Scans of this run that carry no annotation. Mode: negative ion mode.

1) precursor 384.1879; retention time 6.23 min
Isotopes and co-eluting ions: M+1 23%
184.110 : 9999 / 384.184 : 9023 / 172.106 : 7426 / 134.047 : 4692 / 114.054 : 3044 / 135.046 : 3044 / 167.085 : 3044 / 59.012 : 2282 / 74.022 : 2282 / 101.070 : 2282 / 265.166 : 2282 / 340.196 : 2282 / 86.990 : 1522 / 87.058 : 1522 / 113.078 : 1522 / 181.095 : 1522 / 183.147 : 1522 / 198.129 : 1522

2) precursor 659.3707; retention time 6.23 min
534.245 : 9999 / 145.019 : 5999 / 534.225 : 5999 / 384.187 : 4000 / 414.179 : 4000 / 534.261 : 4000 / 145.060 : 2000 / 223.100 : 2000 / 314.122 : 2000 / 341.184 : 2000 / 378.996 : 2000 / 384.214 : 2000 / 391.006 : 2000 / 402.120 : 2000 / 402.954 : 2000 / 436.071 : 2000 / 444.195 : 2000 / 450.084 : 2000

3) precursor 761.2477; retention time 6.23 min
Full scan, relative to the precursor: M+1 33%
247.043 : 9999 / 504.129 : 3078 / 659.322 : 1847 / 659.358 : 1847 / 169.067 : 1232 / 183.040 : 1232 / 195.038 : 1232 / 213.048 : 1232 / 659.336 : 1232 / 659.383 : 1232 / 229.026 : 616 / 248.031 : 616 / 534.232 : 616 / 629.366 : 616 / 659.300 : 616 / 660.350 : 616

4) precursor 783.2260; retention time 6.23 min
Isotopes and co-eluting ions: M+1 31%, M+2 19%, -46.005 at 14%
526.117 : 9999 / 269.020 : 4516 / 247.038 : 1193 / 504.142 : 954 / 394.995 : 477 / 466.074 : 477 / 527.136 : 477 / 783.230 : 477 / 171.000 : 239 / 183.040 : 239 / 225.023 : 239 / 270.016 : 239 / 467.018 : 239 / 527.062 : 239 / 740.440 : 239

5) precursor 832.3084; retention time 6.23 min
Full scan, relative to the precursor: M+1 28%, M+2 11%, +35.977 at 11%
171.006 : 9999 / 428.103 : 7153 / 442.113 : 6928 / 318.087 : 3318 / 185.021 : 2469 / 256.104 : 1838 / 685.206 : 1838 / 242.081 : 1103 / 269.022 : 1103 / 429.104 : 1103 / 526.114 : 1103 / 197.023 : 735 / 243.083 : 735 / 244.086 : 735 / 316.103 : 735 / 410.079 : 735 / 454.117 : 735 / 527.133 : 735

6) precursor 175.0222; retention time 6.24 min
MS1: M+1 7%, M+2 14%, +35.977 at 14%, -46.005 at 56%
71.012 : 9999 / 59.014 : 9628 / 72.991 : 373 / 87.011 : 373 / 89.025 : 373 / 115.002 : 373

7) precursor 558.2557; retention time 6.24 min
134.047 : 9999 / 528.253 : 3728 / 528.224 : 2485 / 540.221 : 2485 / 92.025 : 1243 / 107.032 : 1243 / 173.096 : 1243 / 176.033 : 1243 / 185.017 : 1243 / 188.039 : 1243 / 269.156 : 1243 / 383.108 : 1243 / 528.270 : 1243

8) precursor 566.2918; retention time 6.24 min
566.287 : 9999 / 145.063 : 1639 / 420.229 : 798 / 558.250 : 798 / 87.009 : 532 / 308.102 : 532 / 548.275 : 532 / 127.046 : 266 / 170.043 : 266 / 208.140 : 266 / 241.129 : 266 / 242.064 : 266 / 297.195 : 266 / 309.109 : 266 / 312.168 : 266 / 341.174 : 266 / 391.009 : 266 / 528.218 : 266

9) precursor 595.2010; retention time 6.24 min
566.297 : 9999 / 134.048 : 5273 / 171.008 : 3515 / 185.023 : 3515 / 253.013 : 3515 / 379.010 : 3515 / 410.902 : 3515 / 128.033 : 1758 / 145.055 : 1758 / 242.077 : 1758 / 267.023 : 1758 / 328.043 : 1758 / 330.156 : 1758 / 339.085 : 1758 / 355.208 : 1758 / 364.991 : 1758 / 420.229 : 1758 / 421.229 : 1758

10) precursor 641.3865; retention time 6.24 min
641.391 : 9999 / 185.021 : 2300 / 597.275 : 1533 / 134.047 : 767 / 364.989 : 767 / 384.113 : 767 / 384.173 : 767 / 385.099 : 767 / 566.270 : 767 / 566.297 : 767 / 595.137 : 767 / 595.319 : 767

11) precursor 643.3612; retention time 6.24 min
599.313 : 9999 / 171.010 : 5000 / 185.021 : 5000 / 242.075 : 5000 / 379.032 : 5000 / 386.228 : 5000 / 436.068 : 5000 / 569.307 : 5000 / 613.374 : 5000 / 625.372 : 5000 / 641.345 : 5000 / 294.928 : 2500 / 294.940 : 2500 / 327.153 : 2500 / 335.125 : 2500 / 379.005 : 2500 / 433.194 : 2500 / 440.245 : 2500

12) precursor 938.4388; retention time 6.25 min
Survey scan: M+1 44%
938.448 : 9999 / 424.098 : 3359 / 643.332 : 1680 / 681.181 : 1680 / 599.347 : 840 / 610.961 : 840 / 681.141 : 840 / 682.179 : 840 / 715.169 : 840 / 818.918 : 840 / 823.387 : 840 / 920.413 : 840

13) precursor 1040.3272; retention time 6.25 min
783.227 : 9999 / 526.124 : 6523 / 1040.326 : 6435 / 723.146 : 611 / 784.218 : 611 / 938.426 : 611 / 980.266 : 611 / 981.212 : 611 / 269.018 : 306 / 424.080 : 306 / 466.065 : 306 / 527.124 : 306 / 681.170 : 306 / 782.118 : 306 / 783.058 : 306 / 784.080 : 306 / 784.163 : 306 / 909.177 : 306

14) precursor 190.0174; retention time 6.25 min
68.052 : 9999 / 112.043 : 6000 / 86.021 : 1999

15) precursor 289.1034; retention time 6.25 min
128.036 : 9999 / 78.959 : 2458 / 168.040 : 991 / 73.026 : 353 / 84.045 : 353 / 152.991 : 353 / 177.069 : 353 / 82.030 : 265 / 195.077 : 265 / 242.079 : 265 / 41.002 : 177 / 41.997 : 177 / 74.022 : 177 / 112.039 : 177 / 123.055 : 177 / 130.047 : 177 / 135.026 : 177 / 148.066 : 177

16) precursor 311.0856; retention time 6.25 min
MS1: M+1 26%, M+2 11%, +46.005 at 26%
128.033 : 9999 / 150.016 : 1731 / 87.007 : 1153 / 177.069 : 1153 / 193.057 : 1153 / 219.037 : 1153 / 78.957 : 577 / 82.024 : 577 / 84.044 : 577 / 126.058 : 577 / 131.043 : 577 / 168.033 : 577 / 171.076 : 577 / 175.052 : 577 / 178.052 : 577 / 187.050 : 577 / 191.075 : 577 / 207.036 : 577

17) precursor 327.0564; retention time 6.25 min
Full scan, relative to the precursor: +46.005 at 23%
128.036 : 9999 / 78.960 : 5000 / 168.049 : 5000 / 242.077 : 5000 / 59.013 : 2500 / 73.042 : 2500 / 88.036 : 2500 / 93.041 : 2500 / 104.031 : 2500 / 179.042 : 2500 / 193.053 : 2500 / 235.069 : 2500 / 242.092 : 2500

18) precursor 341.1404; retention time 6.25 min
154.060 : 9999 / 113.023 : 1615 / 128.039 : 1615 / 131.041 : 1615 / 136.054 : 1615 / 137.040 : 1615 / 145.104 : 1615 / 155.043 : 1615 / 164.037 : 1615 / 187.108 : 1615 / 62.991 : 807 / 72.013 : 807 / 88.037 : 807 / 93.049 : 807 / 101.025 : 807 / 129.102 : 807 / 131.057 : 807 / 168.042 : 807

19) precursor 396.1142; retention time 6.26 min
242.079 : 9999 / 184.110 : 7997 / 384.182 : 7997 / 172.107 : 6000 / 340.186 : 6000 / 74.023 : 3999 / 78.958 : 3999 / 134.044 : 3999 / 101.076 : 1999 / 113.069 : 1999 / 114.054 : 1999 / 127.046 : 1999 / 144.075 : 1999 / 145.055 : 1999 / 152.998 : 1999 / 168.046 : 1999 / 171.002 : 1999 / 181.046 : 1999

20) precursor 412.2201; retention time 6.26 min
131.048 : 9999 / 155.066 : 9999 / 242.072 : 9999 / 74.023 : 5000 / 99.043 : 5000 / 114.053 : 5000 / 129.099 : 5000 / 145.095 : 5000 / 152.994 : 5000 / 154.062 : 5000 / 154.993 : 5000 / 155.043 : 5000 / 156.025 : 5000 / 183.044 : 5000 / 191.030 : 5000 / 195.050 : 5000 / 258.182 : 5000 / 276.911 : 5000

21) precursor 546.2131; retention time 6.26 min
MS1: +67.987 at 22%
128.033 : 9999 / 289.095 : 2776 / 239.061 : 1850 / 152.989 : 925 / 154.067 : 925 / 242.081 : 925 / 271.094 : 925 / 412.208 : 925 / 502.242 : 925

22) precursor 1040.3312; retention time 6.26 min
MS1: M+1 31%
783.231 : 9999 / 1040.317 : 7880 / 526.121 : 5405 / 1040.344 : 4975 / 269.022 : 1999 / 784.206 : 1999 / 784.226 : 1999 / 128.035 : 1000 / 527.098 : 1000 / 723.150 : 1000

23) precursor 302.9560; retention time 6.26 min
212.982 : 9999 / 172.108 : 5576 / 256.975 : 5576 / 109.049 : 3715 / 115.915 : 3715 / 116.925 : 3715 / 127.054 : 3715 / 168.991 : 3715 / 184.971 : 3715 / 196.964 : 3715 / 210.965 : 3715 / 256.993 : 3715 / 87.058 : 1858 / 88.039 : 1858 / 90.911 : 1858 / 90.919 : 1858 / 95.025 : 1858 / 101.076 : 1858

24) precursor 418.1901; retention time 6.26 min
344.160 : 9999 / 158.092 : 4716 / 242.079 : 4650 / 374.173 : 3347 / 197.094 : 1876 / 145.060 : 1236 / 152.994 : 1236 / 89.021 : 927 / 100.044 : 927 / 101.022 : 927 / 168.037 : 927 / 356.160 : 927 / 59.014 : 618 / 78.960 : 618 / 87.051 : 618 / 88.039 : 618 / 119.036 : 618 / 127.052 : 618

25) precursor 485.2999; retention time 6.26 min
485.307 : 9999 / 116.076 : 2301 / 300.195 : 2301 / 400.209 : 2301 / 441.206 : 2301 / 468.254 : 2301 / 87.009 : 1150 / 88.037 : 1150 / 115.048 : 1150 / 145.056 : 1150 / 170.044 : 1150 / 172.103 : 1150 / 195.115 : 1150 / 215.139 : 1150 / 226.116 : 1150 / 228.088 : 1150 / 242.072 : 1150 / 254.100 : 1150

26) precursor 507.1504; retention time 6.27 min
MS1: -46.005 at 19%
242.079 : 9999 / 152.989 : 450 / 243.079 : 450 / 256.129 : 450 / 286.128 : 450 / 331.081 : 450 / 400.217 : 450 / 463.224 : 450 / 485.297 : 450 / 485.331 : 450 / 507.144 : 450 / 78.957 : 225 / 113.030 : 225 / 130.059 : 225 / 165.043 : 225 / 167.085 : 225 / 168.031 : 225 / 168.051 : 225

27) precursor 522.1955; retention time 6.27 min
242.081 : 9999 / 244.101 : 2463 / 257.133 : 2463 / 408.158 : 2463 / 478.185 : 2463 / 113.024 : 1231 / 131.043 : 1231 / 152.996 : 1231 / 154.060 : 1231 / 181.099 : 1231 / 301.159 : 1231 / 351.115 : 1231 / 390.123 : 1231 / 402.179 : 1231 / 490.079 : 1231 / 507.255 : 1231 / 520.569 : 1231

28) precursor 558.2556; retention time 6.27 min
558.253 : 9999 / 522.199 : 4118 / 528.221 : 3088 / 269.015 : 2059 / 528.260 : 2059 / 540.247 : 2059 / 299.136 : 1030 / 311.081 : 1030 / 311.126 : 1030 / 329.148 : 1030 / 342.176 : 1030 / 382.163 : 1030 / 471.190 : 1030 / 499.019 : 1030 / 540.280 : 1030 / 540.309 : 1030

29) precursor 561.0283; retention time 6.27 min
269.020 : 9999 / 561.022 : 9325 / 471.053 : 5527 / 527.046 : 4416 / 225.029 : 2363 / 497.022 : 2363 / 515.041 : 2363 / 471.032 : 2348 / 290.993 : 1772 / 291.007 : 1772 / 509.028 : 1772 / 517.039 : 1772 / 393.068 : 1182 / 431.053 : 1182 / 442.009 : 1182 / 482.185 : 1182 / 483.053 : 1182 / 497.053 : 1182

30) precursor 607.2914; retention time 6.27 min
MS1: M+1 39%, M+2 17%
577.277 : 9999 / 571.142 : 2201 / 134.045 : 1320 / 186.056 : 880 / 241.168 : 880 / 291.007 : 880 / 428.225 : 880 / 460.099 : 880 / 566.280 : 880 / 578.263 : 880 / 589.293 : 880 / 577.223 : 870 / 110.034 : 440 / 125.064 : 440 / 131.031 : 440 / 183.033 : 440 / 210.996 : 440 / 242.169 : 440

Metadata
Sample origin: Homo sapiens
Mass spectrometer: ABI Sciex 6600 TripleTOF
Sample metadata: material: Cultured cells; genotype: wild type; strain: PLC/PRF/5 (PLC) hepatocellular carcinoma cell line; chromatography: HILIC; ACQUITY UPLC BEH Amide (100 x 2.1mm,1.7um)
Project: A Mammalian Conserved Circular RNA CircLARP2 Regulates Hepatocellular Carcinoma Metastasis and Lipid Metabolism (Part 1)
